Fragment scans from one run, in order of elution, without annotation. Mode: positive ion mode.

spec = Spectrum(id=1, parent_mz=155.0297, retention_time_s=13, peak_list=[(69.0457, 4), (81.0475, 18), (82.0539, 19), (83.0634, 46), (93.0465, 39), (95.0613, 9), (110.0724, 100), (118.9209, 11), (136.9337, 12)])

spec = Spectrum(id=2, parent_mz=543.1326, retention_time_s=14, peak_list=[(112.8972, 5), (148.0045, 4), (180.9069, 6), (185.9606, 10), (196.8782, 9), (201.9340, 97), (203.9302, 14), (243.9431, 6), (363.9889, 29), (364.9982, 4), (365.1063, 100), (365.9867, 7), (366.1101, 12), (543.1331, 71)])

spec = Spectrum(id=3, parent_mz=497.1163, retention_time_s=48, peak_list=[(130.0507, 7), (136.0625, 100), (137.0632, 7), (142.0881, 5), (159.0591, 4), (177.0333, 16), (184.0981, 5), (231.0443, 7), (261.1270, 10), (293.0987, 10), (335.0851, 6), (348.0696, 16), (428.0363, 7), (437.1528, 18)])

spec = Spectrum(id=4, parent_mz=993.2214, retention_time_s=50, peak_list=[(159.0594, 9), (177.0339, 7), (250.0929, 11), (306.0780, 8), (348.0697, 13), (419.1072, 9), (437.1539, 22), (464.1284, 32), (566.1951, 100), (567.1984, 27), (568.1959, 9), (646.1608, 20), (864.1817, 6), (993.2239, 37)])

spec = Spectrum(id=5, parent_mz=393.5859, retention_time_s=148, peak_list=[(110.0745, 7), (129.1042, 10), (136.0628, 100), (137.0642, 9), (172.0865, 8), (178.0702, 6), (214.0735, 5), (243.0910, 17), (341.1239, 10), (359.1324, 11)])

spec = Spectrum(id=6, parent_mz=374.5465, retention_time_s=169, peak_list=[(129.1029, 2), (130.0661, 5), (147.1132, 2), (159.0908, 2), (169.1341, 3), (172.0871, 10), (173.0898, 2), (198.0670, 5), (200.0823, 7), (216.0772, 10), (243.0882, 100), (244.0908, 6), (246.1891, 2), (359.1353, 6)])

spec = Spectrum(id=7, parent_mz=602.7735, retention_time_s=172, peak_list=[(84.0823, 17), (110.0719, 44), (129.1030, 100), (136.0759, 15), (225.0993, 17), (240.1364, 11), (253.0946, 12), (270.1204, 51), (316.1249, 8), (353.1732, 10), (357.1530, 26), (371.1936, 29), (546.2544, 12), (602.7700, 29)])

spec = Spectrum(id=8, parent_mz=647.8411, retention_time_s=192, peak_list=[(86.0973, 3), (114.0930, 12), (120.0849, 3), (142.0859, 16), (245.1286, 4), (257.1153, 6), (326.1252, 4), (519.7840, 7), (520.2909, 11), (520.7932, 4), (533.2711, 5), (596.3329, 4), (638.8332, 5), (647.8398, 100)])

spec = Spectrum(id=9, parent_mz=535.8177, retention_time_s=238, peak_list=[(89.0614, 9), (126.0233, 20), (144.0795, 10), (148.0049, 100), (337.2515, 14), (355.2625, 9), (395.2601, 8), (462.2677, 28), (463.2721, 9), (480.2780, 22), (481.2807, 8), (484.2507, 21), (502.2615, 26), (520.2720, 18)])

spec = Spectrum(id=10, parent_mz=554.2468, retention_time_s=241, peak_list=[(518.2241, 5), (519.2200, 2), (536.2336, 15), (537.2348, 4), (538.2396, 2), (554.2459, 100)])

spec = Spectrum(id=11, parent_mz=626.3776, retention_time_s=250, peak_list=[(477.9938, 2), (478.9880, 4), (540.0047, 2), (541.0112, 10), (559.0189, 4), (622.0282, 5), (623.0317, 100), (624.0337, 24)])

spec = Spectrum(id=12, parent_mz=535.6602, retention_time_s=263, peak_list=[(148.0046, 41), (227.1429, 10), (337.2522, 38), (338.2573, 12), (395.2545, 20), (413.2663, 19), (462.2682, 100), (463.2715, 35), (480.2758, 18), (481.2874, 11), (484.2517, 55), (502.2607, 26), (520.2408, 41), (521.2457, 11)])

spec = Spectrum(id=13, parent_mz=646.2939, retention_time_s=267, peak_list=[(554.2474, 100), (555.2474, 30), (556.2505, 11), (572.2570, 9), (644.0134, 3)])

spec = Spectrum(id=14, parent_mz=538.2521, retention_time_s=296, peak_list=[(502.2320, 7), (503.2383, 3), (520.2400, 14), (521.2443, 5), (538.2514, 100)])

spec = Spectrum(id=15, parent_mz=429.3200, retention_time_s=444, peak_list=[(165.0916, 42), (311.2941, 4), (355.2190, 7), (371.1957, 6), (373.2280, 7), (374.2268, 4), (429.3188, 100)])

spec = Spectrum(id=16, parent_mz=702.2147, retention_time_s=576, peak_list=[(223.0648, 45), (225.0436, 30), (281.0508, 14), (285.0108, 27), (299.0619, 68), (341.0189, 15), (355.0708, 100), (356.0698, 39), (357.0689, 15), (359.0279, 49), (360.0286, 18), (371.1028, 25), (429.0894, 24), (430.0877, 13)])

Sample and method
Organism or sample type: Mus musculus
Mass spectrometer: impact
Sample: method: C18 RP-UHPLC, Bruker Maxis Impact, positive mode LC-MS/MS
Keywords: GNPS, Metabolomics, mus musculus
Repository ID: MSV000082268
